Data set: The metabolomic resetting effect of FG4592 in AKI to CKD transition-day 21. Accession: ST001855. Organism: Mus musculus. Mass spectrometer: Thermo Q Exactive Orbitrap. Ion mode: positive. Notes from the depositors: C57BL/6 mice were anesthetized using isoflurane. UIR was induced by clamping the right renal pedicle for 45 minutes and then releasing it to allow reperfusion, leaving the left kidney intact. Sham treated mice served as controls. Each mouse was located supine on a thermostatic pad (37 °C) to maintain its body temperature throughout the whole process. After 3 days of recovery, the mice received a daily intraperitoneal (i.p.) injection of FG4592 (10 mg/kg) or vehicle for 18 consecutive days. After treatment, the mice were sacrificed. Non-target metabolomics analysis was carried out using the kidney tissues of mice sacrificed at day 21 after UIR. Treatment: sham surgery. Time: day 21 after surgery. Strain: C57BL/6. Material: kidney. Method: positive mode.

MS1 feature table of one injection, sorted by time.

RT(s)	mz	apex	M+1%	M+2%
559	191.1	3.1e5	-	-
559	142.1	1.9e5	-	-
559	122.1	1.9e5	-	-
561	205.1	2.3e6	14	-
561	129.1	8.4e5	-	-
561	156.0	6.8e5	-	-
561	171.1	6.0e5	-	-
561	131.1	3.7e5	-	-
561	119.1	3.1e5	-	-
561	117.1	2.1e5	-	-
562	166.1	1.1e6	-	-
562	151.1	4.6e5	-	-
562	191.1	3.0e5	-	-
562	705.4	2.7e5	-	-
564	114.1	1.2e6	-	-
564	109.1	6.6e5	-	-
564	187.1	3.1e5	-	-
564	127.1	2.9e5	-	-
564	152.1	2.6e5	-	-
564	208.1	2.4e5	-	-
564	170.1	1.8e5	-	-
565	88.1	4.4e5	-	-
565	140.1	3.3e5	-	-
565	188.1	2.5e5	-	-
567	200.0	1.3e6	-	-
567	129.1	8.0e5	-	-
567	224.1	7.0e5	15	-
567	107.1	5.1e5	-	-
567	90.5	3.0e5	-	-
567	185.1	2.5e5	-	-
568	165.1	4.7e5	-	-
568	206.1	3.0e5	-	-
568	226.2	2.9e5	-	-
568	187.1	2.8e5	-	-
568	125.1	2.5e5	-	-
568	222.1	2.1e5	-	-
568	170.1	2.0e5	-	-
570	132.1	3.3e6	-	-
570	190.0	2.6e6	3	-
570	171.1	2.3e6	9	-
570	116.1	1.7e6	12	-
570	127.0	1.0e6	-	-
570	194.1	9.1e5	10	-
570	104.1	7.8e5	-	-
570	158.1	5.7e5	-	-
570	141.1	3.8e5	-	-
570	128.1	3.4e5	-	-
570	185.1	2.5e5	-	-
572	448.3	1.3e6	-	-
572	238.1	3.1e5	-	-
573	144.1	9.0e5	-	-
573	128.1	8.3e5	-	-
573	211.1	1.8e5	-	-
574	110.5	4.1e5	-	-
574	138.1	3.4e5	-	-
574	186.1	2.7e5	-	-
574	227.2	2.2e5	-	-
574	137.1	1.9e5	-	-
576	123.1	1.2e6	-	-
576	139.1	2.5e5	-	-
577	132.1	3.3e6	-	-
577	190.1	2.4e6	-	-
577	104.1	1.3e6	-	-
577	120.1	6.1e5	-	-
577	120.1	2.6e5	-	-
577	172.2	2.4e5	-	-
579	137.0	2.2e6	-	-
579	136.1	1.0e6	18	-
579	112.0	4.5e5	-	-
579	185.1	3.0e5	-	-
579	167.1	2.7e5	-	-
580	206.1	3.2e6	11	-
580	171.1	4.8e5	-	-
580	110.5	3.9e5	-	-
580	144.1	3.5e5	-	-
580	187.1	2.9e5	-	-
580	169.1	2.4e5	-	-
580	211.1	2.3e5	-	-
582	113.0	1.4e6	-	-
582	174.2	1.3e6	-	-
582	199.2	1.2e6	-	-
582	130.1	6.1e5	14	-
582	107.1	5.4e5	-	-
582	281.2	4.1e5	-	-
582	163.0	2.6e5	-	-
582	302.1	2.3e5	-	-
583	132.1	3.1e6	-	-
583	205.1	2.3e6	13	16
583	101.1	2.1e6	-	-
583	114.1	1.4e6	-	-
583	111.1	1.1e6	-	-
583	200.0	1.1e6	-	-
583	111.0	9.1e5	-	-
583	197.1	5.1e5	-	-
583	138.1	4.5e5	-	-
583	193.1	4.1e5	-	-
583	217.2	2.8e5	-	-
583	168.1	2.0e5	-	-
583	153.1	2.0e5	-	-
583	680.4	1.9e5	-	-
